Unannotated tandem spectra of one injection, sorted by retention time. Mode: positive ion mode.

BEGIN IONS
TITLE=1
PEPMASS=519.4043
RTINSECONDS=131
519.4014 100
502.4123 2
502.3806 1
501.3921 5
465.3641 4
460.2954 3
460.2528 28
459.3163 2
459.2679 1
459.2456 3
459.2065 8
399.1870 4
389.3348 1
331.2997 2
321.2459 3
314.2772 4
313.2787 1
295.2014 2
239.1624 4
238.1492 2
146.9810 2
104.1081 3
END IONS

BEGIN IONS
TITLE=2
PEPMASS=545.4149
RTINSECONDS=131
545.4145 100
527.3923 1
527.1963 1
501.3744 1
489.1544 1
487.2973 1
486.2697 9
486.2292 1
485.2973 3
485.2585 2
403.2854 1
365.1481 2
341.2958 1
340.2936 1
339.2897 2
104.1070 3
59.0639 1
END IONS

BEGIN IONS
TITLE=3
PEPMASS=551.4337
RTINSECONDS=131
551.4383 60
534.2855 80
533.4446 2
533.2817 4
491.2246 11
414.1917 2
400.2104 2
399.2021 3
379.0922 4
378.0968 3
313.2088 3
309.1338 3
308.1158 1
295.1955 100
265.1382 3
264.1361 2
263.1244 3
134.0660 2
133.0634 2
121.0923 3
120.0902 9
119.0867 14
END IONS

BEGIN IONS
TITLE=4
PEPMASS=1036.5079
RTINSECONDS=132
1036.5115 45
916.5422 2
908.4500 2
562.3266 4
548.3569 3
548.2983 42
548.2523 1
547.3646 6
547.3474 2
547.2675 3
546.3522 8
531.2737 100
524.2357 2
506.3606 4
459.2225 1
411.1775 1
397.2023 5
307.1136 2
263.1350 3
133.0653 2
119.0855 3
104.1082 2
END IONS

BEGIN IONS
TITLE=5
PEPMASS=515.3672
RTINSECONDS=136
515.3687 100
456.3088 7
455.1684 5
455.1557 2
452.4128 3
444.3896 5
411.1790 17
395.2496 12
291.1929 19
282.0467 5
273.1884 13
265.1739 20
247.1668 21
135.0767 1
120.0887 4
100.1131 9
END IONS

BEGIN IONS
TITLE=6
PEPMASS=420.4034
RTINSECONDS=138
420.4049 97
403.3251 17
403.3063 28
403.1352 10
402.3184 7
385.3417 17
385.2997 5
371.1103 11
364.1762 13
355.0814 17
343.0649 5
343.0482 6
325.0453 46
313.0025 46
309.0626 9
297.0088 17
284.9824 6
267.0027 5
171.1364 73
149.0228 15
100.1132 6
88.1142 100
END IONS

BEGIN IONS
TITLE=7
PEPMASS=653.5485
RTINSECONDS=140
653.5466 100
636.3087 7
636.2783 4
635.3922 2
633.4370 2
547.3665 1
546.3564 2
525.4057 2
525.3821 2
525.3698 3
524.3715 7
186.0770 1
184.0763 4
123.0921 2
100.1146 1
59.0635 9
END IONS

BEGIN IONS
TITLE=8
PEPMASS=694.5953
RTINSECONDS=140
694.5967 100
677.4844 2
676.3793 1
634.4458 13
634.4158 4
634.3091 2
633.4370 1
595.4880 1
579.5375 50
579.5006 1
554.3445 1
546.3544 3
531.2626 1
525.3704 2
524.3817 3
524.3630 5
465.2433 1
279.2372 2
184.0729 8
100.1138 11
83.0861 1
END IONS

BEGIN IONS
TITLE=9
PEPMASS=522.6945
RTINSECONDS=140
504.4371 13
504.4007 52
504.3553 39
492.2924 6
339.2832 27
295.2602 5
184.0730 100
166.0694 11
125.0019 23
104.1106 18
88.1120 11
86.1005 16
END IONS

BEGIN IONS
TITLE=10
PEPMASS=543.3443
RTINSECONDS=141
543.3438 100
541.6541 1
541.6111 1
513.8088 6
506.3611 14
506.2953 3
504.8058 1
503.2409 1
484.2667 2
459.2198 4
447.2866 1
447.2196 1
443.2254 1
346.0067 1
341.3078 4
323.2330 1
316.9449 1
240.1017 1
192.9550 1
184.0745 1
162.9451 2
104.1071 7
END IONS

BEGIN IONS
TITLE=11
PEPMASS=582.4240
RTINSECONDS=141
582.4246 13
524.3715 100
506.3609 7
184.0730 11
104.1072 2
END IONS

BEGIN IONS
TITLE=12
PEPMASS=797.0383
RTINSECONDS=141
797.0397 40
627.4801 1
547.3655 2
546.3531 100
535.3495 1
524.3698 83
522.7177 1
506.3622 8
487.2805 21
341.3028 2
184.0729 5
104.1067 4
END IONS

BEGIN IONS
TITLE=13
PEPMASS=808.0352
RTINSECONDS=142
808.0355 25
547.3528 2
546.3533 100
544.6161 2
487.2783 24
104.1079 2
END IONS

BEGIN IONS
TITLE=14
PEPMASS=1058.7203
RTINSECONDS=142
1058.7175 100
1047.7335 30
966.5864 1
797.0479 1
627.4755 1
562.3245 1
546.3504 6
538.3779 1
525.3749 2
524.3684 8
506.3597 1
487.2826 1
END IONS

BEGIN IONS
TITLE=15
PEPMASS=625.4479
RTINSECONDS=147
625.4482 100
526.3801 2
525.3688 2
524.3704 15
506.3616 1
459.2198 1
343.1996 2
184.0726 2
104.1071 1
59.0630 1
END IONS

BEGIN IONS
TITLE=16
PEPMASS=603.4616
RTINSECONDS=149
603.4661 94
585.5105 4
585.4247 3
567.4860 2
567.1782 1
545.3585 2
543.3497 1
543.2689 3
543.2468 2
542.2194 7
523.3918 1
469.2102 3
434.1566 9
433.1530 8
381.2743 2
339.2104 3
323.2753 4
322.2596 2
321.2103 100
101.1149 2
100.1123 5
59.0611 1
END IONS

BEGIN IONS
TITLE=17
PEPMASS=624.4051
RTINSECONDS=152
624.4116 100
607.5002 4
607.2200 2
606.4030 2
589.4728 2
589.4492 4
589.2450 2
589.2110 3
589.1760 2
589.1443 3
571.4781 2
564.3346 5
564.3134 5
562.3271 6
562.2934 3
526.2853 2
525.3739 4
524.3820 3
465.2041 2
186.0673 2
184.0720 6
59.0643 12
END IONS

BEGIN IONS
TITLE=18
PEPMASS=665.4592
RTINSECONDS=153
665.4511 100
655.3319 3
654.3176 1
648.4019 1
638.3116 10
637.3253 2
637.2986 5
605.3922 1
605.3036 2
605.2455 1
581.2423 3
580.3303 1
561.2487 2
544.1885 1
447.1664 2
446.1653 1
317.1454 1
220.1815 1
219.1687 1
185.0738 1
184.0738 6
100.1132 14
END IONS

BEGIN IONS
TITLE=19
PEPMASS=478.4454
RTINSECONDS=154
478.4478 100
460.3852 2
443.3489 3
442.3762 4
418.2532 5
418.1899 11
371.1137 4
306.3257 2
88.1131 94
88.0747 3
END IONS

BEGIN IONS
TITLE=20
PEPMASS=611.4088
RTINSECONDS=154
611.4029 100
594.4766 16
576.4975 9
576.4738 46
558.4531 9
553.2685 3
551.3828 15
540.4735 21
524.3929 3
524.3696 98
491.3284 3
447.3387 11
403.3666 5
356.0622 12
295.2206 4
280.2336 7
279.2432 4
222.0966 4
59.0605 7
END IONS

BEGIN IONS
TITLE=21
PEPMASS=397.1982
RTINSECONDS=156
397.1987 100
337.1874 2
276.9361 4
263.1274 20
256.9684 1
207.1137 4
185.0982 4
171.1131 1
135.0808 10
133.0627 4
119.0871 39
83.0490 6
END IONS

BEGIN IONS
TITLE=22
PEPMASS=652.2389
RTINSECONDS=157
652.2486 2
637.3093 3
635.3303 3
635.2875 100
579.2307 12
579.2057 3
184.0753 12
END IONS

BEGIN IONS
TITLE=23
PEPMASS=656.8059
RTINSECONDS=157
656.8104 20
654.3348 8
648.3054 2
640.3144 5
639.3120 100
638.3128 3
637.3047 77
583.2485 38
582.2479 7
581.2433 29
527.1849 9
526.1816 3
525.1848 6
471.1286 1
470.1118 1
469.1172 2
395.0969 2
394.0871 1
393.0867 3
338.0298 1
337.0242 3
END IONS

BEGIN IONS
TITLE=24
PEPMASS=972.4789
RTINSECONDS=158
972.4798 25
654.3327 29
638.3112 2
637.3057 100
581.2435 17
525.1758 3
END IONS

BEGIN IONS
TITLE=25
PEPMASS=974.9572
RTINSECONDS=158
974.9564 83
966.4461 5
659.2888 76
657.3409 2
656.3452 2
655.3391 3
654.3295 17
640.3116 3
639.3132 8
638.3137 8
637.3055 100
583.2560 2
582.2373 1
581.2408 18
525.1832 2
END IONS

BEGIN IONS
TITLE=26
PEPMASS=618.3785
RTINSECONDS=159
618.3765 100
558.3617 1
531.2762 8
397.2066 1
340.2534 1
339.2516 1
338.2409 1
337.2381 1
263.1305 1
133.0634 1
119.0854 1
88.1137 30
88.0784 1
END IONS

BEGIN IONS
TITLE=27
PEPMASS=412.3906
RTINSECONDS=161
412.3884 100
395.2465 7
377.3517 21
377.3330 27
376.3672 3
311.2199 9
256.2629 3
137.1384 6
134.0645 6
133.0630 22
102.1272 12
100.1137 76
95.0856 3
59.0639 34
END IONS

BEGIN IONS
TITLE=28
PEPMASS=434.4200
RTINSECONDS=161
434.4228 91
417.2344 8
417.2113 19
211.0770 1
135.0793 5
123.1160 4
100.1153 2
88.1143 100
88.0814 2
END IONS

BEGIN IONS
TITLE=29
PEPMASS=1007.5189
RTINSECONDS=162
947.5287 39
947.4731 17
947.3130 4
946.5095 9
945.3461 9
736.2622 2
724.4092 94
724.3562 4
695.3367 2
675.2523 5
660.2842 5
659.2870 14
654.3303 28
638.3149 16
637.3030 100
617.4660 5
581.2395 33
525.1743 12
371.3045 37
370.3010 81
369.2991 51
88.1099 5
END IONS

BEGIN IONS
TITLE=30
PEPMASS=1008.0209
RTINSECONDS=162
1008.0327 22
977.0059 4
887.6525 11
725.4544 2
725.4114 44
724.4092 69
724.3505 4
659.2890 6
655.3555 5
655.3253 11
654.3299 40
638.3444 2
638.3121 39
637.3079 100
637.2626 3
582.2379 12
581.2519 11
581.2076 7
371.3037 4
370.2989 13
369.3005 8
88.1130 12
END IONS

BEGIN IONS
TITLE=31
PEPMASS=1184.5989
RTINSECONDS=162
1184.5958 58
654.3304 7
637.3022 20
581.2419 2
548.2982 7
531.2737 100
411.1808 2
397.2018 5
307.1180 2
263.1283 1
119.0865 2
END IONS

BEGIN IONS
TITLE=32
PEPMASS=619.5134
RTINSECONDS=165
532.2762 14
531.2755 3
339.2509 57
89.1169 17
88.1137 100
END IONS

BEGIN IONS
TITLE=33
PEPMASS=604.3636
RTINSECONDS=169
604.3609 100
602.4373 4
587.1798 1
586.1901 1
546.3542 4
544.3838 5
531.3036 1
531.2735 18
427.2980 1
399.2336 1
397.1970 2
324.2827 8
323.2786 7
263.1301 2
147.1187 1
133.0686 1
119.0861 4
102.1288 1
100.1123 1
88.1135 3
74.0978 21
73.0762 1
END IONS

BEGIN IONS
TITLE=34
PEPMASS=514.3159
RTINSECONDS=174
514.3159 100
497.1161 1
479.0918 15
419.0793 4
419.0461 5
415.2070 24
415.1849 4
403.0326 22
341.0110 6
328.2173 3
281.1442 2
197.0784 7
135.0796 6
135.0622 9
119.0874 8
100.1158 13
83.0865 1
END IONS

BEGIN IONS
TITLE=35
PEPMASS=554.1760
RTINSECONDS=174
554.1748 26
537.1506 10
519.1407 6
503.1110 2
445.1241 3
429.0895 2
371.1017 100
355.0703 76
341.0182 4
297.0833 6
281.0506 25
266.9998 23
223.0637 28
207.0320 12
73.0482 3
END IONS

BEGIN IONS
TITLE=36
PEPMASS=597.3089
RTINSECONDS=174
597.3073 100
595.4281 2
580.5220 1
580.4982 1
579.5099 3
562.4905 6
562.1565 1
561.4863 1
544.4927 1
537.2902 3
537.2715 3
537.2173 1
455.1343 10
416.0352 1
319.2342 1
317.2568 1
281.2399 3
263.2338 1
245.2322 1
219.1776 1
165.0900 1
59.0630 12
END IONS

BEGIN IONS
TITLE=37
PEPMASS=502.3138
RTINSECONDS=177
502.3107 100
424.0947 4
382.2617 3
359.1990 2
303.1577 2
281.0510 1
119.0928 2
100.1148 5
88.1139 32
END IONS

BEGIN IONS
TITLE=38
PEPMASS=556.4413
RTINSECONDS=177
556.4409 19
539.2535 41
539.1466 13
521.1370 8
373.1003 100
372.1017 22
371.1017 32
357.0686 61
356.0706 14
355.0701 22
283.0494 14
282.0522 5
281.0512 10
268.9964 12
268.0009 5
266.9987 11
225.0607 13
224.0645 7
223.0634 18
209.0301 5
207.0341 7
159.0802 6
END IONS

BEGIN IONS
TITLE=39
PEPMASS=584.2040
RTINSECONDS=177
584.2054 100
567.4527 4
539.2558 16
373.0950 14
372.1067 8
371.1102 3
357.0638 5
355.0661 5
326.9659 2
231.0772 1
225.0612 1
224.0650 3
159.0809 4
144.0601 2
131.0889 1
100.1086 1
END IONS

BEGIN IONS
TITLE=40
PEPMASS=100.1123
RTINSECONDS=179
100.1143 84
83.0875 71
55.0836 2
55.0574 100
53.0482 2
53.0407 2
END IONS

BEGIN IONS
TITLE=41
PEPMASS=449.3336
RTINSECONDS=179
431.0993 24
389.2661 23
389.2335 23
367.2877 17
102.1262 3
59.0631 100
END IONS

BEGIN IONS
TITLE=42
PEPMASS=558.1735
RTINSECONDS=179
558.1704 67
541.1426 22
523.1360 14
375.0988 100
374.1001 50
373.1009 90
372.0998 13
371.0966 13
359.0662 75
358.0675 36
357.0690 66
356.0714 15
299.0809 10
285.0563 11
285.0421 11
284.0471 11
283.0473 23
269.9955 11
268.9936 23
225.0630 21
223.0619 16
209.0299 13
END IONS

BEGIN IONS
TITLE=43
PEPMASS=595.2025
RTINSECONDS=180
595.1994 100
578.4909 1
578.4785 6
578.4536 2
577.4937 3
560.4730 11
559.4797 7
542.4640 5
541.4545 2
392.3613 1
59.0630 27
END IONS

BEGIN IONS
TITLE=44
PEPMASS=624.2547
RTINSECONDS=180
624.2631 5
607.4535 3
607.4163 15
606.4417 2
589.1788 3
564.2292 3
431.3881 100
401.3191 2
341.1252 2
165.0915 41
141.0152 1
88.1125 7
END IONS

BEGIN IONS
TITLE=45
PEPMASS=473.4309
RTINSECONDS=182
473.4334 99
471.8603 2
413.2683 23
413.2522 6
413.2137 3
383.1636 5
301.1353 5
220.1801 3
207.0353 2
88.1137 100
88.0793 6
59.0640 9
END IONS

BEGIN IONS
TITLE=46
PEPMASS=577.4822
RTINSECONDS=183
577.4819 37
559.4695 22
541.4496 3
532.2775 100
531.2763 8
523.4572 2
517.3551 2
463.3788 2
457.1736 2
411.1799 2
398.2045 10
397.1946 2
391.3547 2
308.1218 2
279.2299 2
264.1370 5
263.1256 6
243.1037 2
235.1515 2
133.0662 5
120.0892 8
119.0861 23
END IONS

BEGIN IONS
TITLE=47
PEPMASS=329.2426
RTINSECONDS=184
329.2422 100
252.9953 7
251.0040 3
250.9875 1
176.9875 3
174.9923 7
98.9849 13
88.1157 1
END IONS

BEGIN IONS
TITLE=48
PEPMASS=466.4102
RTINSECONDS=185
466.4036 100
449.3797 48
449.3564 14
449.2724 9
448.2955 1
431.3537 27
431.2609 12
431.0778 4
413.3415 1
406.2799 10
406.2332 86
405.2369 4
405.2209 4
403.3416 5
359.0444 4
343.0169 4
294.3213 4
279.2407 2
239.1442 8
177.1077 3
133.0872 8
100.1124 2
END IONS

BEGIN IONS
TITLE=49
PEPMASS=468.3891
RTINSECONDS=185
468.3958 100
451.3953 2
451.3649 16
433.3929 3
433.3652 15
433.2460 3
415.3506 19
408.2058 8
405.3715 4
367.2846 13
283.1763 48
251.2021 2
195.1248 1
177.1124 11
133.0859 12
89.0616 7
88.1151 2
81.0713 1
END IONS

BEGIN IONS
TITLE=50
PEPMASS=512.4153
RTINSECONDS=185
512.4117 100
495.4458 1
495.3977 4
495.3762 2
495.2683 1
477.3867 3
367.2746 1
327.2020 34
323.2267 1
283.1802 2
221.1306 3
177.1116 3
168.0683 1
133.1032 2
133.0861 9
131.0707 1
89.0609 6
59.0618 3
END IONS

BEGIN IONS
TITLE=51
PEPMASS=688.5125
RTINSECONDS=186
688.5046 100
686.3243 1
686.2910 2
653.4494 2
647.4416 2
630.4908 3
629.4944 1
629.4718 4
629.3829 1
628.4467 1
503.3054 10
503.2800 3
485.3100 1
475.2620 1
459.2770 1
415.2246 1
344.2814 1
184.0739 2
177.1143 1
177.0901 11
133.0824 2
89.0608 1
END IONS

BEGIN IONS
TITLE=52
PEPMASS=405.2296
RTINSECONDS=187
405.2308 100
387.2466 3
345.2180 12
282.0540 3
279.2226 2
263.1096 1
137.1328 2
END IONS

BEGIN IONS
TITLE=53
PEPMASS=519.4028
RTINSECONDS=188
519.3994 100
517.7197 3
475.3712 7
460.2523 28
459.3335 4
459.2958 5
459.2748 4
459.2577 4
459.2371 4
459.1825 5
399.2649 6
399.2195 8
339.2148 13
339.2002 13
338.2000 16
326.2887 7
314.2776 5
303.2237 5
268.2821 3
239.1642 14
146.9834 3
104.1084 6
END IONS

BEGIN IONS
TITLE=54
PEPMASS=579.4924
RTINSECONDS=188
579.4911 100
562.3719 3
561.4890 83
544.4722 10
543.4788 30
521.3550 2
519.3508 3
459.2467 2
459.1651 2
445.3791 4
419.3546 3
405.3827 3
281.2475 4
235.0992 4
227.0868 2
184.0745 3
184.0688 3
113.0961 2
109.1003 1
97.1001 1
95.0816 1
69.0701 1
END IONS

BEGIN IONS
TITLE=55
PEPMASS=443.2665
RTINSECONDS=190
383.2831 6
383.2484 18
341.2356 2
323.2260 100
322.1999 1
309.2100 20
END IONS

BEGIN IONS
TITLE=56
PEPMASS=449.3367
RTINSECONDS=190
449.3387 87
432.3460 3
431.3517 1
431.2081 3
417.1595 1
393.0860 3
389.2885 3
389.2607 34
372.1099 4
367.2827 100
356.0750 3
329.2421 6
315.2272 9
268.0029 2
243.0170 10
213.0168 1
211.0520 1
147.0254 4
117.0117 6
104.9902 9
83.0504 2
59.0627 35
END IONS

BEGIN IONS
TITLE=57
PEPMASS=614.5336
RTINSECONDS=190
614.5250 52
597.5094 65
579.4999 88
561.4872 39
554.2566 11
543.4744 6
437.3951 8
419.3947 6
401.3442 10
330.2411 8
329.2428 14
317.2696 69
299.2567 24
281.2477 100
279.2276 5
263.2393 26
245.2257 12
197.1559 5
179.1429 5
171.1009 7
133.1028 6
125.0941 4
END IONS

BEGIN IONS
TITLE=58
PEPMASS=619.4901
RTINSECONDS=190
619.4907 100
339.2516 10
END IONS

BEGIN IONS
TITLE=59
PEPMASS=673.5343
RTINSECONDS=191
673.5318 70
613.5023 7
389.2604 5
367.2826 16
329.2431 100
315.2269 2
END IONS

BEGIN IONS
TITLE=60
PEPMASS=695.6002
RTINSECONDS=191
695.5985 36
635.4603 2
580.5381 4
351.3085 100
350.3097 3
END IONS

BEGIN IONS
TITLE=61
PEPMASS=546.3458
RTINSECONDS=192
546.3533 100
529.4597 5
529.4240 5
528.4979 3
511.4016 32
487.2786 29
437.3957 2
409.3986 7
391.3867 6
341.3032 15
296.2322 4
295.2159 5
245.1421 8
227.1296 8
171.1036 1
149.1368 1
135.1171 1
119.0841 1
104.1085 3
100.1090 1
97.1056 1
END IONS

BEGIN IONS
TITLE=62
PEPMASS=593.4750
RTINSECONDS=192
593.4743 100
591.6114 1
576.4778 3
576.4592 3
576.3569 1
558.4633 6
557.4504 1
540.4580 1
533.3086 2
533.2043 1
522.4367 3
475.3017 4
475.2903 2
419.2365 7
363.1730 12
339.2478 7
307.1079 3
280.2351 3
279.2362 3
278.2277 1
251.0448 2
249.1157 1
END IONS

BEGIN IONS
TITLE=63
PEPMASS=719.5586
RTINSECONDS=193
719.5482 100
702.3859 1
677.2775 9
675.4865 9
659.4766 3
659.4512 1
659.3394 4
659.2817 73
413.2682 47
392.2740 1
367.2776 2
329.2421 10
301.1406 1
184.0744 7
184.0609 2
END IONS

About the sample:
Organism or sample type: Rattus norvegicus
Sample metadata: material: plasma; method: RP LC-QTOF
Title: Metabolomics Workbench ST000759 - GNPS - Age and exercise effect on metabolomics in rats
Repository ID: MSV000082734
